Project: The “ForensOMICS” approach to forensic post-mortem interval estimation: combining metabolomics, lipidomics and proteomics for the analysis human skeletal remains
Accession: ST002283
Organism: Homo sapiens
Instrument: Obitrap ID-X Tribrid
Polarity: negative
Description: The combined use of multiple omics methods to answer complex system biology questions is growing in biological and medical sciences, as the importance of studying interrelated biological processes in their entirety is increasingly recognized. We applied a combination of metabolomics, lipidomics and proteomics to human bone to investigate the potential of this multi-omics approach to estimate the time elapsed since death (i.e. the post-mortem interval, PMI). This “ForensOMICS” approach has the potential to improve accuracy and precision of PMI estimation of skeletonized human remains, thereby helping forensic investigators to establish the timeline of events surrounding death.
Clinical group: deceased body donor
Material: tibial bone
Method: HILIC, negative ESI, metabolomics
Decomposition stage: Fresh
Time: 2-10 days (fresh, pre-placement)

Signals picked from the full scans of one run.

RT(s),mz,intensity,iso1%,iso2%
95,407.167,1.3e5,-,-
95,699.318,1.1e5,29,-
95,1040.481,8.6e4,-,-
95,1167.547,6.1e4,-,-
95,1058.024,6.0e4,-,-
95,784.362,5.6e4,-,-
95,1020.476,5.1e4,-,-
95,1090.511,5.0e4,-,-
95,1069.492,5.0e4,102,-
95,831.561,4.8e4,69,-
95,968.454,4.6e4,-,-
95,1037.008,4.5e4,-,-
95,637.324,1.6e5,53,-
95,370.074,1.4e5,-,-
95,579.161,1.0e5,-,-
95,364.966,8.8e4,-,-
95,759.521,8.8e4,58,-
95,537.114,7.4e4,-,-
95,490.099,7.1e4,-,-
95,668.361,6.7e4,-,-
95,1156.534,6.6e4,-,-
95,888.423,6.1e4,-,-
95,839.394,6.1e4,-,-
95,614.295,5.8e4,-,-
95,1039.491,5.7e4,-,-
95,910.931,5.4e4,-,-
95,828.388,5.2e4,-,-
95,1154.540,5.2e4,-,-
95,741.362,4.9e4,-,-
95,997.468,4.7e4,-,-
96,933.443,8.3e4,-,-
96,523.235,7.4e4,-,-
96,926.440,7.4e4,-,-
96,807.365,7.2e4,-,-
96,1130.513,6.2e4,-,-
96,984.452,5.9e4,-,-
96,1139.551,5.5e4,-,-
96,640.329,5.4e4,-,-
96,1061.495,5.1e4,-,-
96,1126.521,5.1e4,-,-
